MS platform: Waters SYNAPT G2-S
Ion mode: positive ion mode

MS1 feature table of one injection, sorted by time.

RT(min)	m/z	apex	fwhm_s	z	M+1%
5.15	169.898	1.6e2	3	-	-
5.15	189.011	1.6e2	4	-	-
5.15	159.085	1.4e2	1	-	-
5.15	136.925	3.8e2	4	-	-
5.15	189.065	3.6e2	2	-	-
5.15	247.881	1.8e2	14	-	-
5.16	171.142	3.3e2	2	-	-
5.16	258.873	3.2e2	3	-	-
5.16	143.067	1.1e2	6	-	-
5.16	413.248	2.4e2	4	-	-
5.17	137.959	2.7e2	1	-	-
5.17	149.901	1.9e2	4	-	-
5.17	428.015	1.8e2	3	-	-
5.17	186.948	1.4e2	3	-	-
5.18	181.976	2.9e2	2	-	-
5.18	130.059	2.4e2	2	-	-
5.18	307.845	1.5e2	4	-	-
5.18	348.051	2.0e2	3	-	-
5.18	161.006	2.0e2	8	-	-
5.18	193.908	1.8e2	3	-	-
5.18	135.986	1.5e2	2	-	-
5.18	177.120	1.2e2	6	-	-
5.18	124.082	1.1e2	3	-	-
5.19	156.036	3.0e2	3	-	-
5.19	98.968	1.5e2	2	-	-
5.19	114.086	1.2e2	3	-	-
5.19	219.921	1.0e2	2	-	-
5.19	115.974	8.5e1	3	-	-
5.19	118.060	2.2e2	2	-	-
5.19	219.927	1.0e2	2	-	-
5.19	202.886	7.1e1	2	-	-
5.19	207.977	6.2e1	3	-	-
5.20	241.874	2.1e2	3	-	-
5.20	187.086	1.5e2	3	-	-
5.20	171.093	1.0e2	1	-	-
5.20	173.041	2.8e2	3	-	-
5.20	143.952	1.9e2	5	-	-
5.20	199.083	1.5e2	2	-	-
5.20	290.845	1.0e2	4	-	-
5.20	197.120	9.1e1	3	-	-
5.21	246.851	2.3e2	14	-	-
5.21	97.957	1.9e2	3	-	-
5.21	309.923	1.2e2	4	-	-
5.21	144.076	3.4e2	2	-	-
5.21	169.898	2.0e2	2	-	-
5.21	140.953	1.4e2	2	-	-
5.21	192.931	1.4e2	2	-	-
5.21	177.950	1.0e2	4	-	-
5.22	151.915	2.4e2	8	-	-
5.22	128.964	1.8e2	2	-	-
5.22	145.078	1.3e2	4	-	-
5.22	136.106	1.2e2	2	-	-
5.22	268.898	4.2e2	8	-	-
5.22	114.966	2.4e2	17	-	-
5.22	277.091	1.9e2	8	-	-
5.22	152.050	1.7e2	8	-	-
5.22	188.929	1.4e2	5	-	-
5.22	184.876	3.5e2	2	-	-
5.22	104.006	3.0e2	2	-	-
5.22	258.873	2.7e2	5	-	-
5.22	245.884	1.4e2	4	-	-
5.22	103.951	1.4e2	8	-	-
5.22	138.945	1.2e2	5	-	-
5.23	213.879	1.9e2	7	-	-
5.23	130.003	1.4e2	10	-	-
5.23	137.959	2.8e2	3	-	-
5.23	217.851	2.2e2	5	-	-
5.23	166.950	2.3e2	4	-	-
5.23	275.877	2.1e2	4	-	-
5.23	191.924	1.6e2	7	-	-
5.23	161.088	1.3e2	9	-	-
5.24	136.056	4.6e2	3	-	-
5.24	199.085	1.6e2	8	-	-
5.24	158.079	1.5e2	4	-	-
5.24	207.976	1.2e2	4	-	-
5.27	116.971	2.7e2	7	-	-
5.27	428.017	2.3e2	3	-	-
5.28	239.138	2.6e2	5	-	-
5.28	118.081	1.8e2	6	-	-
5.28	201.879	3.2e2	5	-	-
5.28	138.957	2.8e2	6	-	-
5.28	236.925	1.9e2	3	-	-
5.28	136.107	1.7e2	6	-	-
5.28	126.968	1.7e2	3	-	-
5.29	156.956	5.2e2	5	-	-
5.29	100.928	2.5e2	3	-	-
5.29	133.079	1.9e2	3	-	-
5.29	139.958	1.6e2	6	-	-
5.29	93.971	1.4e2	4	-	-
5.29	98.966	1.3e2	5	-	-
5.29	262.847	2.2e2	5	-	-
5.29	197.120	2.1e2	3	-	-
5.29	209.972	2.0e2	8	-	-
5.29	195.113	2.0e2	3	-	-
5.29	138.983	1.4e2	11	-	-
5.29	55.932	8.8e1	3	-	-
5.30	230.879	3.6e2	11	-	-
5.30	169.899	8.6e1	3	-	-
5.30	236.930	2.8e2	2	-	-
5.30	183.105	2.8e2	10	-	-
5.30	258.874	2.2e2	9	-	-
5.30	413.248	2.1e2	7	-	-
5.30	115.933	1.1e2	3	-	-
5.30	561.227	1.0e2	3	-	-
5.31	239.136	2.6e2	2	-	-
5.31	111.964	2.6e2	2	-	-
5.32	173.072	4.2e2	3	-	-
5.32	136.926	3.1e2	4	-	-
5.33	182.954	4.7e2	1	-	-
5.33	149.017	2.4e2	3	-	-
5.33	179.981	1.4e2	6	-	-
5.33	145.923	3.8e2	2	-	-
5.33	193.921	2.6e2	5	-	-
5.33	168.947	2.2e2	3	-	-
5.33	95.969	1.7e2	5	-	-
5.33	140.955	1.4e2	5	-	-
5.33	234.852	1.3e2	3	-	-
5.34	193.923	3.8e2	3	-	-
5.34	279.851	2.0e2	2	-	-
5.34	131.925	1.7e2	4	-	-
5.34	187.118	1.1e2	6	-	-
5.34	115.959	3.5e2	3	-	-
5.34	189.065	2.5e2	4	-	-
5.34	218.921	2.7e2	1	-	-
5.34	110.956	2.4e2	3	-	-
5.34	87.941	2.1e2	2	-	-
5.34	213.915	1.6e2	1	-	-
5.34	193.907	1.5e2	3	-	-
5.34	149.901	1.4e2	3	-	-
5.34	309.923	1.3e2	9	-	-
5.34	177.108	1.0e2	2	-	-
5.35	268.900	4.3e2	4	-	-
5.35	247.882	1.9e2	2	-	-
5.35	97.957	1.7e2	5	-	-
5.35	89.055	9.0e1	2	-	-
5.35	98.965	8.8e1	2	-	-
5.35	167.910	5.1e2	3	-	-
5.35	239.139	2.7e2	2	-	-
5.35	98.981	1.2e2	5	-	-
5.35	138.985	1.5e2	3	-	-
5.35	428.014	1.5e2	6	-	-
5.35	229.094	1.0e2	2	-	-
5.36	114.960	1.6e2	3	-	-
5.36	192.929	1.3e2	3	-	-
5.37	191.926	3.1e2	8	-	-
5.37	241.874	2.5e2	5	-	-
5.37	269.899	1.7e2	6	-	-
5.37	152.050	1.4e2	2	-	-
5.37	197.120	1.1e2	4	-	-
5.37	168.912	1.1e2	4	-	-
5.38	171.142	2.9e2	3	-	-
5.38	108.957	2.6e2	6	-	-
5.38	307.847	2.3e2	3	-	-
5.38	126.966	1.0e2	2	-	-
5.38	178.900	9.9e1	1	-	-
5.38	184.875	2.1e2	3	-	-
5.38	113.936	1.1e2	2	-	-
5.39	301.063	4.0e2	1	-	-
5.39	239.139	3.3e2	2	-	-
5.39	103.951	1.2e2	2	-	-
5.39	413.248	2.6e2	3	-	-
5.40	169.898	1.7e2	6	-	-
5.40	109.964	1.0e2	3	-	-
5.40	260.925	1.0e2	5	-	-
5.40	156.883	9.6e1	4	-	-
5.40	140.992	1.3e2	3	-	-
5.41	143.952	2.7e2	2	-	-
5.41	219.889	2.3e2	3	-	-
5.41	135.986	2.2e2	2	-	-
5.41	279.851	2.2e2	4	-	-
5.41	247.879	1.8e2	3	-	-
5.41	239.135	1.7e2	6	-	-
5.42	213.879	1.9e2	3	-	-
5.42	215.078	1.6e2	3	-	-
5.43	100.953	3.7e2	7	-	-
5.43	214.909	3.2e2	10	-	-
5.43	209.971	1.8e2	11	-	-
5.43	348.054	1.8e2	9	-	-
5.43	145.029	1.3e2	2	-	-
5.43	196.905	1.2e2	3	-	-
5.43	131.998	1.8e2	4	-	-
5.43	233.090	1.1e2	5	-	-
5.44	115.959	4.0e2	3	-	-
5.44	140.954	1.8e2	6	-	-
5.44	246.852	1.7e2	1	-	-
5.44	231.113	1.7e2	3	-	-
5.44	128.965	1.6e2	8	-	-
5.44	136.058	2.3e2	5	-	-
5.44	181.978	2.2e2	4	-	-
5.45	138.959	2.4e2	5	-	-
5.45	143.953	1.8e2	6	-	-
5.45	130.059	1.5e2	9	-	-
5.45	371.020	1.3e2	6	-	-
5.45	185.914	9.1e1	5	-	-
5.48	236.929	4.8e2	4	-	-
5.48	193.921	2.6e2	11	-	-
5.48	413.246	2.0e2	8	-	-
5.48	152.050	1.2e2	7	-	-
5.49	114.966	2.1e2	4	-	-
5.50	145.923	3.8e2	4	-	-
